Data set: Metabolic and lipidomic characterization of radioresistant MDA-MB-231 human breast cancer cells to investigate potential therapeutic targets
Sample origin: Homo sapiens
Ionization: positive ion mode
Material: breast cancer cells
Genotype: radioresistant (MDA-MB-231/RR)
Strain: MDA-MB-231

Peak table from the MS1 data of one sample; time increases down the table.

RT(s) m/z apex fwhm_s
12 776.9 2.1e4 10
12 791.4 2.0e4 7
12 643.1 1.9e4 1
12 762.7 2.6e4 1
12 577.0 2.4e4 5
12 734.5 3.5e4 6
12 822.0 2.1e4 6
12 579.9 2.0e4 11
12 564.5 1.9e4 3
12 817.1 3.3e4 9
12 769.4 3.2e4 1
12 820.7 3.0e4 3
12 625.0 2.3e4 10
12 824.2 2.0e4 3
12 702.5 1.9e4 4
12 719.9 2.2e4 2
12 921.5 2.0e4 3
12 843.1 1.9e4 2
13 774.6 3.1e4 6
13 815.9 2.5e4 7
13 798.0 2.4e4 2
13 1039.0 2.3e4 1
13 895.1 2.8e4 3
13 609.6 2.9e4 3
13 744.4 2.1e4 2
13 944.1 1.9e4 5
13 508.7 2.7e4 1
13 836.4 2.0e4 6
13 640.4 1.8e4 5
13 563.4 3.2e4 1
13 687.6 2.0e4 3
13 579.0 3.6e4 4
13 896.6 2.6e4 1
13 576.7 2.1e4 7
13 617.3 1.8e4 2
13 683.7 2.3e4 2
13 677.2 2.2e4 8
13 1032.4 1.9e4 3
13 684.3 1.9e4 1
13 624.8 2.7e4 10
13 833.0 2.5e4 4
13 772.6 2.0e4 8
13 772.9 1.9e4 16
14 835.3 2.3e4 8
14 730.3 2.2e4 4
14 1035.0 2.0e4 2
14 703.5 3.0e4 4
14 798.6 2.9e4 20
14 985.3 2.6e4 4
14 584.8 2.6e4 1
14 783.6 2.5e4 1
14 811.4 2.4e4 12
14 595.3 3.2e4 2
14 818.0 3.1e4 2
14 613.2 1.8e4 5
14 614.9 2.2e4 11
14 626.1 2.1e4 7
14 623.6 2.0e4 3
14 776.4 2.0e4 15
14 611.2 3.2e4 4
14 504.6 2.4e4 3
14 805.5 2.1e4 2
14 780.7 2.0e4 2
14 622.9 1.9e4 3
14 816.6 3.3e4 2
14 814.7 2.8e4 8
14 1037.4 2.5e4 8
14 810.1 1.8e4 3
14 595.8 2.4e4 8
14 612.3 2.1e4 2
14 606.8 2.1e4 4
14 718.8 2.1e4 2
14 537.2 1.9e4 7
14 816.8 3.7e4 9
14 522.4 1.9e4 3
15 782.5 3.3e4 6
15 1014.2 3.2e4 8
15 762.2 2.7e4 1
15 1035.2 2.5e4 13
15 895.2 2.3e4 2
15 825.0 2.3e4 21
15 721.3 2.2e4 3
15 1039.5 2.1e4 4
15 831.2 1.8e4 4
15 895.8 3.6e4 6
15 703.4 2.8e4 6
15 608.1 2.6e4 4
15 685.0 2.2e4 9
15 719.6 2.2e4 5
15 641.1 2.1e4 12
15 774.1 2.0e4 2
15 1042.8 1.9e4 1
15 627.9 1.8e4 11
15 578.5 3.4e4 8
15 790.3 3.2e4 13
15 774.8 2.8e4 7
15 564.2 2.8e4 4
15 833.5 2.6e4 6
15 584.7 2.2e4 4
15 796.8 2.1e4 5
15 986.5 2.0e4 6
15 1038.9 1.9e4 2
15 594.6 3.6e4 1
15 815.2 3.2e4 7
15 627.0 2.5e4 7
15 820.9 2.3e4 7
15 744.3 2.3e4 10
15 607.0 1.9e4 1
15 750.5 1.9e4 7
15 776.1 1.9e4 1
15 688.2 1.8e4 7
15 746.4 3.5e4 1
15 686.2 3.1e4 4
15 1009.0 3.1e4 4
15 532.1 3.0e4 4
15 576.8 2.8e4 9
15 896.9 2.5e4 6
15 822.4 2.5e4 10
15 766.4 2.0e4 8
15 706.6 2.4e4 6
15 612.9 2.0e4 4
15 1036.7 2.7e4 13
15 789.8 2.7e4 1
15 718.3 2.5e4 7
15 1086.3 2.5e4 2
15 794.4 2.5e4 2
15 757.8 2.0e4 3
15 641.6 2.0e4 6
16 734.6 3.3e4 5
16 798.8 3.0e4 3
16 806.5 2.8e4 6
16 834.7 2.4e4 7
16 897.8 2.3e4 3
16 834.0 2.2e4 8
16 590.9 2.2e4 9
16 605.9 1.8e4 1
16 789.6 3.4e4 5
16 795.4 2.3e4 4
16 734.1 2.1e4 3
16 1034.4 2.1e4 2
16 686.5 2.0e4 2
16 623.1 2.0e4 8
16 580.7 1.8e4 4
16 810.7 2.7e4 4
16 985.4 2.3e4 10
16 821.2 2.3e4 3
16 670.8 1.9e4 1
16 676.8 1.8e4 3
16 576.5 3.1e4 4
16 1033.0 2.2e4 7
16 641.0 1.9e4 7
16 670.1 1.9e4 2
16 832.6 3.0e4 4
16 762.8 2.9e4 1
16 897.1 2.3e4 1
16 687.0 2.3e4 4
16 783.6 2.2e4 2
16 687.9 2.0e4 11
16 1071.6 2.0e4 5
16 774.9 3.7e4 4
16 718.5 3.5e4 4
16 593.0 3.0e4 3
16 1035.6 2.7e4 6
16 562.7 2.3e4 4
16 1168.5 1.9e4 3
16 613.5 1.8e4 3
16 746.5 3.8e4 4
16 578.5 3.8e4 10
16 532.1 3.6e4 7
16 813.3 2.2e4 8
16 752.5 2.0e4 6
16 1059.9 2.0e4 2
16 480.6 2.0e4 4
16 622.7 1.9e4 2
16 583.0 1.8e4 4
16 608.8 3.5e4 4
16 1014.2 3.1e4 10
16 734.9 2.3e4 1
16 586.2 2.1e4 4
16 735.5 1.9e4 2
17 820.3 3.7e4 4
17 817.8 3.1e4 6
17 843.6 2.6e4 2
17 808.5 2.6e4 7
17 986.4 2.6e4 4
17 816.9 3.4e4 13
17 759.3 2.9e4 2
17 608.7 2.7e4 1
17 747.4 2.3e4 7
17 685.2 2.0e4 8
17 591.7 1.9e4 1
17 587.2 1.8e4 1
17 777.0 2.2e4 5
17 704.5 3.1e4 6
17 625.0 2.5e4 4
17 985.3 2.4e4 7
17 791.2 2.3e4 2
17 1039.0 2.2e4 4
17 684.1 2.6e4 5
17 720.8 3.2e4 1
